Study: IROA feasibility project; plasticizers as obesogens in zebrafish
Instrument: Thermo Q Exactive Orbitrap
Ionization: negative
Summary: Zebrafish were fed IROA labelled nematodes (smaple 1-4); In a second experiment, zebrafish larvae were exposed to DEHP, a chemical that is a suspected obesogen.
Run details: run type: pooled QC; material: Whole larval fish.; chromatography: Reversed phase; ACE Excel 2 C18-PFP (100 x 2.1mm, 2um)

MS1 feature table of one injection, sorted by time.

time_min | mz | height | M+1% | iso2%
8.77 | 302.086 | 6.5e4 | - | -
8.77 | 124.052 | 6.3e4 | - | -
8.77 | 107.025 | 5.6e4 | - | -
8.77 | 107.036 | 5.5e4 | - | -
8.77 | 118.992 | 5.3e4 | - | -
8.77 | 134.036 | 5.1e4 | - | -
8.77 | 348.069 | 6.4e4 | - | -
8.77 | 353.082 | 2.7e5 | 17 | -
8.78 | 217.442 | 1.1e5 | - | -
8.78 | 216.768 | 6.2e4 | - | -
8.78 | 136.863 | 5.1e4 | - | -
8.78 | 230.061 | 1.2e5 | 20 | -
8.78 | 274.070 | 6.4e4 | - | -
8.78 | 526.211 | 5.4e4 | 60 | -
8.78 | 415.052 | 7.7e4 | - | -
8.78 | 187.097 | 7.2e4 | - | -
8.78 | 264.088 | 5.0e4 | - | -
8.80 | 285.133 | 6.2e4 | 15 | -
8.81 | 310.930 | 5.1e4 | - | -
8.81 | 317.114 | 2.9e5 | 19 | 3
8.83 | 396.037 | 5.4e4 | 23 | -
8.83 | 239.091 | 5.1e4 | 14 | -
8.84 | 260.008 | 8.2e4 | 23 | -
8.84 | 339.038 | 5.7e4 | 19 | -
8.84 | 323.074 | 1.5e5 | 14 | -
8.84 | 277.070 | 8.9e4 | 12 | -
8.85 | 144.012 | 1.9e5 | 6 | 5
8.85 | 188.035 | 5.3e4 | 11 | -
8.85 | 233.067 | 1.2e5 | 22 | -
8.86 | 175.025 | 5.8e4 | - | -
8.86 | 92.007 | 7.0e4 | - | -
8.87 | 201.077 | 7.5e4 | 12 | -
8.87 | 243.033 | 8.3e4 | 12 | -
8.87 | 273.008 | 7.5e4 | 14 | -
8.88 | 232.060 | 3.0e5 | 23 | -
8.88 | 201.114 | 1.0e5 | 13 | -
8.88 | 200.129 | 7.6e4 | 12 | -
8.88 | 397.150 | 2.1e5 | 21 | 5
8.88 | 195.066 | 1.3e5 | 11 | -
8.89 | 267.015 | 1.5e5 | 22 | -
8.89 | 212.003 | 1.4e5 | 7 | 4
8.89 | 453.086 | 5.3e4 | 26 | -
8.89 | 261.135 | 1.1e5 | 15 | -
8.89 | 273.044 | 5.1e4 | 14 | -
8.90 | 236.093 | 3.6e5 | 13 | 2
8.90 | 269.139 | 1.1e5 | 14 | -
8.90 | 178.948 | 5.0e4 | - | -
8.91 | 166.924 | 5.3e4 | - | -
8.91 | 280.993 | 2.4e5 | 11 | 91
8.91 | 257.139 | 1.1e5 | 16 | -
8.91 | 214.144 | 6.2e4 | - | -
8.92 | 289.041 | 1.8e5 | 28 | -
8.92 | 449.132 | 1.1e5 | 25 | 9
8.92 | 96.959 | 9.4e4 | - | -
8.92 | 292.049 | 7.6e4 | 28 | -
8.92 | 259.053 | 6.6e4 | - | -
8.92 | 471.114 | 6.4e4 | 24 | -
8.92 | 199.025 | 5.5e4 | 20 | -
8.93 | 242.943 | 2.1e5 | - | -
8.93 | 146.939 | 9.1e4 | - | -
8.93 | 248.960 | 7.6e4 | - | -
8.93 | 253.041 | 6.2e4 | 27 | -
8.93 | 317.161 | 5.4e4 | 20 | -
8.93 | 387.185 | 6.0e4 | 25 | -
8.93 | 243.033 | 5.1e4 | - | -
8.94 | 153.092 | 3.5e5 | 10 | -
8.94 | 175.959 | 8.1e4 | - | -
8.94 | 615.104 | 7.8e4 | 28 | 10
8.94 | 217.144 | 5.9e4 | - | -
8.94 | 283.028 | 1.2e5 | - | -
8.95 | 171.103 | 2.4e5 | 11 | -
8.95 | 180.973 | 1.5e5 | - | -
8.95 | 211.062 | 2.0e5 | 9 | -
8.95 | 233.043 | 1.9e5 | 11 | -
8.95 | 287.610 | 9.4e4 | 34 | -
8.95 | 262.034 | 8.3e4 | 10 | -
8.95 | 150.056 | 7.1e4 | - | -
8.95 | 216.027 | 5.2e4 | - | -
8.95 | 121.066 | 5.2e4 | - | -
8.96 | 257.012 | 1.5e5 | 12 | -
8.96 | 201.023 | 5.9e4 | - | -
8.96 | 199.097 | 1.5e5 | 11 | -
8.97 | 207.064 | 1.0e5 | 10 | -
8.97 | 371.105 | 7.2e4 | 23 | -
8.97 | 141.092 | 7.0e4 | 9 | -
8.98 | 189.114 | 1.3e5 | 12 | -
8.98 | 129.976 | 5.4e4 | - | -
8.98 | 92.007 | 7.1e4 | - | -
8.98 | 112.999 | 5.3e4 | - | -
8.99 | 159.102 | 8.4e4 | 9 | -
8.99 | 629.115 | 5.6e4 | 35 | -
9.01 | 229.107 | 1.6e5 | 12 | -
9.01 | 259.064 | 7.8e4 | 26 | -
9.01 | 226.066 | 1.8e5 | 23 | -
9.01 | 231.124 | 6.9e4 | 13 | -
9.01 | 200.129 | 6.8e4 | - | -
9.02 | 325.142 | 1.8e5 | 15 | 35
9.02 | 419.123 | 1.2e5 | 18 | -
9.02 | 171.066 | 1.1e5 | 10 | -
9.02 | 425.141 | 9.7e4 | 21 | -
9.02 | 601.321 | 5.4e4 | 26 | -
9.02 | 361.223 | 1.8e5 | 20 | -
9.02 | 347.124 | 1.0e5 | 17 | 30
9.03 | 269.139 | 1.1e5 | 19 | -
9.03 | 273.134 | 7.1e4 | 13 | -
9.03 | 141.092 | 1.5e5 | 9 | -
9.03 | 405.177 | 8.0e4 | 18 | -
9.04 | 264.124 | 1.3e5 | 13 | -
9.04 | 207.064 | 1.1e5 | 11 | -
9.04 | 211.006 | 6.4e4 | - | -
9.04 | 241.107 | 5.0e4 | 8 | -
9.05 | 203.129 | 6.6e4 | 8 | -
9.05 | 195.066 | 6.7e4 | 12 | -
9.06 | 232.994 | 4.0e5 | 10 | 8
9.06 | 159.102 | 2.3e5 | - | -
9.06 | 317.114 | 2.3e5 | 18 | -
9.06 | 239.091 | 9.2e4 | 14 | -
9.07 | 157.087 | 1.2e5 | 9 | -
9.07 | 92.007 | 7.5e4 | - | -
9.07 | 283.028 | 7.1e4 | 17 | -
9.07 | 345.154 | 4.2e5 | 18 | -
9.07 | 190.928 | 1.1e5 | - | -
9.07 | 279.033 | 8.1e4 | 17 | -
9.09 | 225.060 | 4.5e5 | 24 | -
9.09 | 258.054 | 1.9e5 | 26 | -
9.09 | 449.132 | 7.7e4 | 22 | 10
9.09 | 294.005 | 7.1e4 | 12 | -
9.09 | 289.041 | 6.2e4 | 26 | -
9.09 | 243.124 | 6.0e4 | 12 | -
9.09 | 164.927 | 1.6e5 | 3 | -
9.09 | 87.008 | 6.8e4 | - | -
9.09 | 164.957 | 6.2e4 | - | -
9.09 | 248.990 | 5.2e4 | - | -
9.10 | 288.619 | 7.0e4 | 27 | -
9.10 | 273.122 | 7.0e4 | 16 | 10
9.10 | 269.150 | 2.1e5 | 17 | 5
9.11 | 287.151 | 9.6e4 | 18 | -
9.11 | 299.112 | 3.7e5 | 12 | 2
9.11 | 485.164 | 8.5e4 | 23 | -
9.11 | 361.081 | 7.4e4 | 13 | -
9.12 | 229.107 | 3.7e5 | 12 | -
9.12 | 119.050 | 1.8e5 | 8 | -
9.12 | 266.995 | 1.3e5 | 11 | -
9.13 | 289.166 | 3.3e5 | 16 | 3
9.13 | 245.103 | 1.3e5 | 12 | -
9.13 | 329.054 | 1.2e5 | 13 | -
9.13 | 325.093 | 5.1e4 | 9 | -
9.13 | 345.154 | 1.4e5 | 22 | -
9.13 | 113.989 | 6.7e4 | - | -
9.13 | 335.072 | 6.7e4 | 13 | -
9.14 | 383.152 | 1.2e5 | 22 | -
9.14 | 155.071 | 6.4e4 | - | -
9.15 | 411.129 | 1.7e5 | 21 | 10
9.15 | 102.956 | 1.3e5 | - | -
9.15 | 231.077 | 1.1e5 | 14 | -
9.15 | 242.114 | 7.3e4 | - | -
9.16 | 174.056 | 5.5e4 | - | -
9.17 | 158.979 | 9.7e4 | - | -
9.17 | 211.018 | 2.6e5 | 7 | -
9.18 | 164.035 | 2.1e5 | 14 | -
9.18 | 203.129 | 1.3e5 | - | -
9.18 | 259.029 | 1.2e5 | 13 | -
9.18 | 201.023 | 6.5e4 | - | -
9.18 | 273.044 | 6.3e4 | - | -
9.18 | 272.071 | 6.3e4 | - | -
9.18 | 429.068 | 6.7e4 | - | -
9.18 | 362.085 | 6.3e4 | - | -
9.18 | 367.097 | 2.6e5 | 17 | -
9.18 | 389.093 | 2.1e5 | 19 | -
9.18 | 541.266 | 1.6e5 | 28 | -
9.18 | 225.572 | 1.3e5 | - | -
9.18 | 301.117 | 7.0e4 | - | -
9.18 | 331.047 | 6.0e4 | - | -
9.19 | 239.075 | 3.5e5 | 24 | -
9.19 | 83.049 | 3.3e5 | 5 | -
9.19 | 230.753 | 1.7e5 | - | -
9.19 | 553.225 | 1.3e5 | - | -
9.19 | 289.083 | 3.8e5 | 12 | 36
9.19 | 387.185 | 3.8e5 | 27 | 6
9.19 | 361.082 | 3.7e5 | - | -
9.19 | 189.113 | 1.7e5 | - | -
9.19 | 231.491 | 1.6e5 | - | -
9.19 | 248.111 | 9.5e4 | - | -
9.19 | 81.034 | 9.4e4 | - | -
9.19 | 277.129 | 9.0e4 | - | -
9.19 | 127.040 | 7.1e4 | - | -
9.19 | 316.100 | 7.1e4 | - | -
9.19 | 335.649 | 5.4e4 | - | -
9.19 | 101.060 | 5.4e4 | - | -
9.19 | 71.049 | 1.6e5 | - | -
9.19 | 547.208 | 1.3e5 | 31 | -
9.19 | 329.099 | 1.0e5 | - | -
9.19 | 733.332 | 8.1e4 | - | -
9.20 | 275.130 | 6.4e4 | - | -
9.20 | 256.129 | 1.8e5 | - | -
9.20 | 245.092 | 4.2e5 | - | -
9.20 | 245.140 | 2.4e5 | - | -
9.20 | 457.175 | 1.4e5 | - | -
9.20 | 463.191 | 1.1e5 | - | -
9.21 | 441.209 | 3.1e5 | 25 | -
